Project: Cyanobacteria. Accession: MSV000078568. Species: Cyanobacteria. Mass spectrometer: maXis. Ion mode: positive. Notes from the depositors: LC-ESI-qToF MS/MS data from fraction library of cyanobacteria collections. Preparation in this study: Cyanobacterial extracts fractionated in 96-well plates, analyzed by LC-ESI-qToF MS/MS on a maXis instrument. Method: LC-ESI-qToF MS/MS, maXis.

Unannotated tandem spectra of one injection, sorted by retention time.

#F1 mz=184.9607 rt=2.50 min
M/Z	Height
93.0304	62
97.9674	78
105.9802	60
111.0219	61
113.9675	79
114.9851	158
116.0043	58
118.9486	55
134.9159	54
137.0952	55
141.9578	201
144.9874	97
149.9401	93
151.9572	62
153.0410	58
154.9901	68
162.0437	77
184.9593	1000

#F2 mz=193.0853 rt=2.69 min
M/Z	Height
112.0054	57
119.0267	75
121.0677	58
123.0199	57
130.0281	61
134.9774	87
140.0462	83
140.0682	58
149.0538	63
149.1054	68
150.9533	233
152.0489	96
153.0910	67
155.0046	62
157.0654	59
175.1080	80
177.0915	85
193.0826	1000

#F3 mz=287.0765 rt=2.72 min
M/Z	Height
109.1053	51
138.0172	49
153.0558	55
156.0196	49
180.0713	52
191.1005	61
198.0862	56
209.1139	1000
209.1634	55
210.1173	122
225.0421	65
257.0660	51
259.0898	61
267.1575	86
269.1264	62
285.0568	72
285.0936	130
287.0724	591

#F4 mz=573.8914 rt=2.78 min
M/Z	Height
184.9572	748
185.9589	150
186.9573	1000
197.1197	193
279.1183	152
287.0737	224
289.1389	222
289.9908	272
291.9901	320
303.1269	193
309.1678	430
311.1133	330
363.1691	145
370.9044	314
372.9088	195
377.1628	164
387.9339	501
573.8848	229

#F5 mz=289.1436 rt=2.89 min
M/Z	Height
113.0597	67
129.8511	56
133.1005	73
145.1004	63
151.0728	74
161.0711	61
191.1072	76
191.1421	108
201.1651	62
209.1146	137
233.1482	71
236.1137	102
269.1184	90
272.1304	79
287.0760	164
287.1243	210
287.1693	104
289.1405	1000

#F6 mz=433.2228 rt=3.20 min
M/Z	Height
134.8628	120
137.0612	142
150.0937	126
215.0412	148
291.1177	186
301.1328	279
329.0603	155
348.1858	128
353.0802	166
355.1575	170
357.0804	223
387.1822	305
403.1977	141
416.2249	137
417.2260	188
431.2060	359
431.2756	155
433.2167	1000

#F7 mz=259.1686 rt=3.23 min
M/Z	Height
91.0575	88
119.0268	150
135.1152	127
137.0976	98
143.0443	88
145.0979	99
157.0972	86
163.1086	82
173.0954	103
181.1202	1000
184.0686	135
193.0739	84
200.0603	84
219.1709	99
228.1097	82
257.1165	89
257.1527	348
259.1659	823

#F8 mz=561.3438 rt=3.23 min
M/Z	Height
177.0902	175
185.0945	120
193.0877	127
213.1251	120
245.1167	211
261.1439	147
263.1206	157
274.1478	130
275.1665	166
291.1570	280
292.1570	142
293.1689	141
315.1157	172
345.2015	154
426.2643	118
559.2789	163
559.3267	297
561.3373	1000

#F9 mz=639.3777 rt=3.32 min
M/Z	Height
209.1548	77
291.1575	85
299.1232	66
301.1729	109
303.1439	64
307.1480	171
347.1844	63
355.0882	65
361.2342	241
362.2337	72
377.2370	89
447.2303	123
529.3147	74
549.2944	70
575.3146	164
589.3330	90
607.3358	136
639.3724	1000

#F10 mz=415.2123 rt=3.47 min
M/Z	Height
105.0669	191
109.0636	282
147.1155	241
152.9498	163
159.1146	188
215.1577	163
217.1168	244
221.1540	163
223.0997	158
259.1312	238
317.2013	183
333.1689	158
337.1781	172
338.1598	247
339.1849	158
399.2098	183
413.1893	338
415.2065	1000

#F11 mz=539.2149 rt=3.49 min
M/Z	Height
113.0969	85
121.0993	91
131.0808	104
175.0733	106
184.9569	106
189.1313	94
225.1046	112
230.9133	85
233.1474	85
260.0995	92
273.1411	132
295.1481	131
315.1169	92
383.1446	111
393.1582	89
398.1857	92
537.3222	91
539.2089	1000

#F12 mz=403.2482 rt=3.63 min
M/Z	Height
117.0721	73
121.0996	80
136.0417	73
147.1140	103
157.1028	77
189.1252	95
203.1033	77
230.0947	80
303.2065	76
320.1929	76
322.2089	77
325.2158	83
347.1111	115
387.2550	120
400.2110	99
401.2296	738
401.3483	128
403.2459	1000

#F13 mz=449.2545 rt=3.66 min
M/Z	Height
178.0943	158
184.9617	174
216.9040	122
248.1277	133
269.1445	122
287.1581	140
307.1472	206
319.1879	121
323.1410	165
351.1754	131
363.1782	135
365.1499	168
432.0877	220
447.0092	542
447.2293	270
447.2438	119
447.2719	413
449.2489	1000

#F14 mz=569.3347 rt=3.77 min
M/Z	Height
146.1000	709
155.0665	683
159.0770	950
171.0174	937
180.0419	646
186.9537	722
217.1357	659
219.1727	709
247.1413	772
261.9968	760
283.1189	671
291.1039	696
306.1688	659
317.1057	696
323.1804	683
345.1064	798
537.3575	659
567.1973	1000

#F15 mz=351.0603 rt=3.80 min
M/Z	Height
119.0831	306
121.1004	266
127.0363	222
127.0789	258
185.1647	238
202.0607	242
251.9859	226
271.1273	536
273.1429	302
275.1450	1000
282.1652	230
287.1668	246
305.0909	238
315.1918	266
331.0829	214
349.1606	322
349.1940	326
349.2372	508

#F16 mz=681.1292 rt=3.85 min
M/Z	Height
271.1305	101
272.1371	39
344.2250	26
345.2411	38
351.0560	870
351.1137	26
352.0589	215
353.0536	1000
354.0572	186
355.0553	37
355.1868	39
357.2042	91
358.2040	38
359.2157	39
361.2296	29
401.2339	25
481.7366	25
681.1227	23

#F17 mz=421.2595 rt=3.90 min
M/Z	Height
165.0354	109
181.1242	135
183.0801	121
195.1283	102
229.1226	139
231.1354	203
236.9125	133
245.0652	109
292.1541	146
317.1722	191
332.1539	142
333.1648	116
343.2217	128
353.0536	125
403.2455	260
404.2582	121
418.2184	106
419.2392	1000

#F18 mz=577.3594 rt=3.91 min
M/Z	Height
147.0445	44
184.9575	56
204.1085	46
209.1058	50
219.1344	43
225.0690	46
231.1387	56
261.1889	50
293.1789	43
325.1117	50
333.1920	49
353.0518	53
387.1834	52
419.2280	43
465.1222	45
574.3340	57
575.3290	65
577.3529	1000

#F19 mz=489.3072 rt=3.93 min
M/Z	Height
153.1272	82
165.1249	82
189.0977	69
213.0874	71
251.1307	78
265.1860	68
304.0770	67
323.0947	80
338.1399	68
341.2025	67
343.0872	68
358.1750	67
387.0857	71
411.0576	90
421.0334	73
486.2485	127
487.2546	105
489.3040	1000

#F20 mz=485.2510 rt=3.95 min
M/Z	Height
121.0983	348
129.0699	354
134.0942	528
163.1158	360
197.1978	478
229.1176	379
311.1596	354
322.1723	404
322.7369	354
349.0735	373
350.0484	373
365.0929	348
373.1028	422
373.2817	1000
407.2010	404
460.1182	367
467.2718	379
483.2878	522

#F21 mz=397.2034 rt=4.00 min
M/Z	Height
109.1042	504
133.1024	478
155.0802	655
161.0711	522
175.1104	912
184.1317	566
187.1169	690
224.0727	549
231.1367	690
233.1566	566
319.2348	496
354.0517	628
363.2053	699
373.1680	1000
377.2316	664
379.1279	593
394.3252	823
395.3294	602

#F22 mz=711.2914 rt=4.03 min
M/Z	Height
163.1107	103
205.1161	96
345.2346	309
346.2354	201
355.1631	85
357.1986	144
359.2203	129
361.2345	181
375.2078	112
377.2255	208
385.1508	84
391.2463	247
392.2511	99
393.1446	141
393.2182	89
401.2344	118
539.2120	122
711.2847	1000

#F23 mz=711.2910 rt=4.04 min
M/Z	Height
339.1799	102
345.2358	345
346.2386	135
353.3178	159
361.2328	188
374.2014	106
375.2204	124
376.2168	106
377.2316	332
378.2224	157
390.2033	115
391.2003	122
391.2427	552
392.2457	240
401.2319	110
403.2481	99
513.1956	101
711.2827	1000

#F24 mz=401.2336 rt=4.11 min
M/Z	Height
105.0702	30
106.0401	23
148.0742	19
155.1456	20
231.0969	21
235.1695	23
253.1561	25
258.1962	20
285.1012	22
304.1044	20
323.1648	25
323.1906	25
348.2595	25
354.1522	19
383.2180	49
399.2126	353
399.3031	32
401.2294	1000

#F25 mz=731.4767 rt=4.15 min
M/Z	Height
192.9547	101
195.0990	133
281.1330	101
336.2445	112
345.2327	106
346.2397	126
355.1844	115
357.1733	128
357.2131	102
359.2336	112
376.2117	98
377.2263	1000
378.2318	346
391.2339	126
401.2215	104
402.2226	99
584.2777	96
712.3569	131

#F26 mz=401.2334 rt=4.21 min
M/Z	Height
109.1023	59
137.0601	22
157.1226	22
173.0944	28
201.1268	31
229.1250	57
279.0581	31
295.1504	21
323.1802	30
333.2280	22
367.0879	24
369.2507	21
381.2404	38
398.2013	26
399.0945	31
399.2131	360
399.3098	32
401.2299	1000

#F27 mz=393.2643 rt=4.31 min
M/Z	Height
129.0201	76
149.0202	175
157.1251	91
165.1248	105
183.1171	98
205.0546	76
296.2021	78
351.0545	915
352.0564	150
353.0531	1000
354.0604	219
369.0595	149
370.0705	81
371.0639	225
376.2422	92
391.2554	92
391.2861	128
393.2607	561

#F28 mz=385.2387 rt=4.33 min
M/Z	Height
131.0467	394
135.0685	424
147.1169	657
151.0386	394
193.0157	409
219.1020	387
237.1117	372
241.0998	380
248.1498	460
249.1431	365
252.0974	387
307.0024	489
327.1458	372
333.1753	387
351.1526	562
365.1574	555
383.1771	701
383.2155	1000

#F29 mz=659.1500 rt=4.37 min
M/Z	Height
105.0690	107
143.0837	123
147.1139	135
168.9806	87
249.1415	110
271.0515	94
301.7321	89
316.2230	106
329.0714	831
330.0777	179
331.0724	1000
331.2315	92
332.0779	281
334.2308	106
342.1994	144
428.7042	109
504.6732	92
656.3741	150

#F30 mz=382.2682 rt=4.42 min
M/Z	Height
177.1660	207
185.1406	207
210.1289	437
213.9802	270
234.0755	230
277.1761	311
279.1932	256
295.1879	333
310.1103	207
311.3033	207
319.2180	278
336.2323	222
341.2136	248
342.1222	207
363.2475	267
380.0213	282
380.2581	244
382.2627	1000

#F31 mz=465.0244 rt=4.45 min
M/Z	Height
157.1053	38
171.1169	35
215.1111	30
235.0630	33
271.1271	191
301.1587	30
351.0546	50
353.0534	66
384.0992	42
385.1985	37
413.1849	30
433.9656	32
450.1919	45
462.2399	31
463.0208	898
463.0900	41
463.2645	29
465.0187	1000

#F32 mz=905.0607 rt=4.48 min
M/Z	Height
207.1535	82
271.1283	115
346.2572	82
405.1779	82
425.2293	87
453.1779	87
459.2735	82
461.2429	93
462.2666	82
463.0217	758
464.0219	292
465.0175	1000
466.0192	104
467.0063	98
467.0443	85
467.1566	129
511.3385	93
523.6705	85

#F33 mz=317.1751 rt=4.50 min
M/Z	Height
109.0631	71
121.1049	71
135.0778	76
141.1277	76
157.1062	84
165.0942	72
184.0825	71
197.1452	94
203.1402	122
213.0496	83
240.9868	87
241.1555	100
279.0883	75
299.1995	75
301.2103	105
315.1956	78
315.2201	188
317.1713	1000

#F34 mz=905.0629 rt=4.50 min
M/Z	Height
271.1239	93
306.0791	42
351.0564	47
353.0528	55
359.2228	46
383.1016	42
384.2287	38
439.1967	38
447.2652	58
459.1627	45
463.0212	597
463.1563	44
464.0254	181
465.0181	1000
466.0215	161
467.0104	105
467.1314	50
901.4459	46

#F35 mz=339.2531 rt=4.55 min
M/Z	Height
105.0751	107
127.1149	118
135.0824	109
140.0610	116
167.0356	105
185.1296	124
197.1406	109
221.1540	105
256.2019	109
259.1324	109
261.1053	124
263.0054	116
269.1119	120
281.1533	149
319.2260	265
320.2281	156
337.2384	520
339.2500	1000

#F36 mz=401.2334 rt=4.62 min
M/Z	Height
109.1017	78
149.0959	33
191.1376	44
199.1498	34
209.0484	35
213.1253	49
229.1239	53
286.7506	33
309.0984	36
313.1634	40
314.1891	36
315.1953	56
339.1959	59
348.1461	52
383.2129	39
399.1002	55
399.2132	257
401.2288	1000

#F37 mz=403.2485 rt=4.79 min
M/Z	Height
92.0580	38
99.0801	41
107.0840	46
160.1005	41
168.8541	43
195.1104	39
230.1272	39
231.0924	42
239.1421	60
241.1219	38
302.0956	42
328.2344	48
359.1543	51
369.2272	41
381.9934	58
384.2606	57
401.2290	445
403.2441	1000

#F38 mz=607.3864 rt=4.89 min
M/Z	Height
139.0033	84
175.1411	87
193.0076	92
193.0767	82
213.0132	93
243.1252	85
275.1494	103
327.1209	87
360.6653	118
363.2093	108
405.2600	97
447.2663	87
529.3483	87
575.3551	480
576.3566	118
605.1984	97
605.3442	130
607.3797	1000

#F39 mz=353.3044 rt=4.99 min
M/Z	Height
106.0853	101
121.1020	208
127.0544	161
137.0603	94
157.1053	96
159.1147	113
174.1417	88
211.0992	105
217.1622	90
218.0664	86
221.1483	92
243.1376	96
273.1262	92
327.1928	116
335.2530	90
351.0547	88
351.2601	159
353.3004	1000

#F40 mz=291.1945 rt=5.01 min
M/Z	Height
100.9268	56
105.0751	51
133.0995	49
145.0994	61
147.1151	48
159.1142	62
160.1340	87
173.1306	129
175.1411	55
203.1799	64
215.0995	49
215.1564	61
219.1720	137
224.1504	49
271.2349	74
289.2068	55
289.2506	280
291.1913	1000

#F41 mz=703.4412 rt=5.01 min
M/Z	Height
339.1650	42
347.1615	29
357.1680	33
359.2191	34
363.2126	1000
364.0415	27
364.2167	333
365.2153	47
375.2045	31
383.2204	35
385.1942	139
385.2370	32
386.1947	27
387.2472	92
390.2283	37
671.1528	63
701.3640	28
701.4097	34

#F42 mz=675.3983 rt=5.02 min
M/Z	Height
234.1455	142
239.1171	110
248.1603	140
273.1821	120
333.1994	150
336.2496	335
339.1616	469
341.2103	134
353.3042	126
357.1742	434
359.2249	158
360.2228	124
362.2392	174
363.2110	1000
364.2164	306
616.3604	126
657.3999	140
675.3931	134

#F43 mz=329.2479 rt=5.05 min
M/Z	Height
105.0681	112
111.1134	153
132.0866	87
137.1332	135
145.1035	126
151.1072	88
151.1463	87
161.1267	120
185.1243	117
197.1348	96
199.1417	104
231.1387	148
263.1823	106
277.2849	185
295.2985	162
296.2983	92
327.2302	335
329.2435	1000

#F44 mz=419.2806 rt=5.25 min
M/Z	Height
167.0744	36
179.1460	33
191.1074	53
205.1621	41
218.9785	33
239.1173	39
240.1462	33
287.1619	33
323.1989	41
325.1910	38
336.2412	47
339.1929	94
341.2064	331
342.2103	36
345.2177	35
417.2104	63
417.2591	255
419.2765	1000

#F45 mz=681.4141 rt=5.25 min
M/Z	Height
110.1075	95
131.1266	104
137.0557	124
195.1119	124
318.2390	325
319.2423	107
336.2429	128
341.2025	136
342.2071	109
351.3197	102
362.1713	94
363.1898	1000
364.1962	256
364.2495	111
369.2610	116
370.2314	228
387.2413	101
489.1604	97

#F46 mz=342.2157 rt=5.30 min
M/Z	Height
105.0663	180
127.0723	146
137.0589	323
162.9736	199
163.1210	174
217.1240	149
221.0840	160
223.0998	152
244.1408	163
277.1804	832
278.1817	417
283.2071	282
301.2124	251
302.2093	243
323.1935	696
324.2032	262
340.1956	262
342.2132	1000

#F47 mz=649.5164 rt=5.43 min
M/Z	Height
107.0489	62
122.0991	62
147.1203	62
151.1488	70
206.1134	831
207.1158	173
210.0798	62
224.0433	66
259.0931	64
318.2386	101
336.2506	1000
337.2495	210
338.2484	85
357.2043	71
365.2530	94
441.1720	78
477.7484	66
647.3494	69

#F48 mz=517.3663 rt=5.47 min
M/Z	Height
149.1104	119
192.0439	111
215.9819	151
241.1341	111
254.1232	119
278.1976	165
286.7035	109
300.1304	111
351.2973	121
390.2595	730
401.2382	115
435.1982	149
476.2620	115
478.7321	109
481.7238	113
496.3697	117
514.3536	202
517.3605	1000

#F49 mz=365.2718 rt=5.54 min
M/Z	Height
129.0270	134
144.0650	153
152.0799	156
165.0883	178
171.1138	139
194.1291	137
207.1319	145
249.1823	189
253.0990	159
263.1975	142
267.1926	150
272.1240	142
299.2020	251
345.8500	145
347.2546	955
363.1032	167
363.2119	1000
363.2449	287

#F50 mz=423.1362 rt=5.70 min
M/Z	Height
133.0685	57
139.0328	59
175.1464	44
190.0387	50
231.1216	43
277.0940	51
341.2079	1000
342.2119	233
343.2228	150
344.2257	66
347.2181	51
385.2359	103
391.1923	45
420.2826	81
421.1366	211
421.2278	67
421.2903	48
423.1305	273

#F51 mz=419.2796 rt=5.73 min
M/Z	Height
192.9359	62
218.2018	71
231.0590	73
233.1571	63
245.1310	86
266.0912	69
269.1254	73
287.1351	67
339.1884	67
341.2074	742
342.2087	191
343.2222	131
357.1705	86
360.2235	64
381.3401	67
385.2206	186
417.2551	196
419.2766	1000

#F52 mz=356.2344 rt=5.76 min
M/Z	Height
77.1013	89
135.0780	98
137.0597	276
152.0409	89
161.1321	100
163.1416	137
176.9924	89
239.1665	89
259.1671	102
260.1098	89
277.0743	105
277.2138	112
278.2118	134
305.2105	487
306.2143	212
313.1707	100
320.2545	1000
321.2615	114

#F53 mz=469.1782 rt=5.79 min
M/Z	Height
141.0948	113
179.1088	93
205.1992	94
229.0457	88
265.0793	89
299.1444	88
315.0470	94
330.6653	91
345.8615	89
359.1877	101
386.9647	91
387.2484	1000
388.2563	380
407.2803	96
424.2306	105
466.2566	134
467.1777	280
467.2881	194

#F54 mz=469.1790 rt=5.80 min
M/Z	Height
138.1319	81
149.1080	81
153.0855	81
181.1199	92
193.1072	81
257.1092	87
258.0788	81
287.1384	95
325.1229	84
359.2019	105
385.2373	160
387.2474	1000
388.2524	248
399.1951	99
406.1404	81
450.2937	87
467.1858	87
467.2990	100

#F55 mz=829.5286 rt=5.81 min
M/Z	Height
165.0535	67
207.8963	65
231.1436	64
321.1429	67
399.2376	69
419.2772	135
421.2314	1000
421.2842	109
422.2407	302
423.2285	91
429.2719	225
430.2718	102
431.2754	649
432.2331	73
432.2777	339
433.2866	86
435.2104	87
442.0337	69

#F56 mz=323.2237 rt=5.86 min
M/Z	Height
111.0387	89
135.0732	96
137.0604	99
138.0635	99
143.0754	92
151.0755	99
165.1787	94
175.1069	91
191.1418	107
209.1463	104
221.1187	94
259.2063	156
277.2170	237
286.1880	99
303.1097	87
305.2095	1000
306.2139	277
321.2373	294

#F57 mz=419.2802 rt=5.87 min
M/Z	Height
143.0706	86
146.9821	193
173.1059	105
192.1156	89
197.0737	84
226.8341	86
235.1699	86
253.1578	84
267.0202	92
309.9982	95
341.2073	122
343.2232	101
385.2347	217
385.3961	95
386.2387	122
401.3347	100
417.2567	148
419.2749	1000

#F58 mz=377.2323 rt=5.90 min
M/Z	Height
117.0725	129
137.0557	107
147.0808	107
181.0984	176
192.9938	120
225.1319	111
228.1489	120
249.1008	105
277.1834	107
293.2200	111
312.1183	105
317.2024	109
345.2325	118
358.1790	107
364.1243	109
375.2156	161
375.3322	124
377.2273	1000

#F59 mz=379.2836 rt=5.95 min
M/Z	Height
103.0208	208
123.1156	162
145.0979	304
163.1074	164
175.1490	244
184.9646	156
189.0468	162
199.0650	159
263.1791	205
263.2451	173
264.2406	211
276.0877	162
280.2622	189
283.2028	170
317.2158	159
339.2317	203
377.2293	841
379.2834	1000

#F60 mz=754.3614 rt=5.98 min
M/Z	Height
294.1260	311
306.1803	242
321.1277	318
341.1719	258
373.2416	227
377.2006	273
387.2523	311
392.1667	379
394.3242	239
403.2252	1000
405.2526	220
413.2540	277
418.7336	224
437.1703	239
492.2253	826
556.2594	352
557.2750	231
610.1755	220
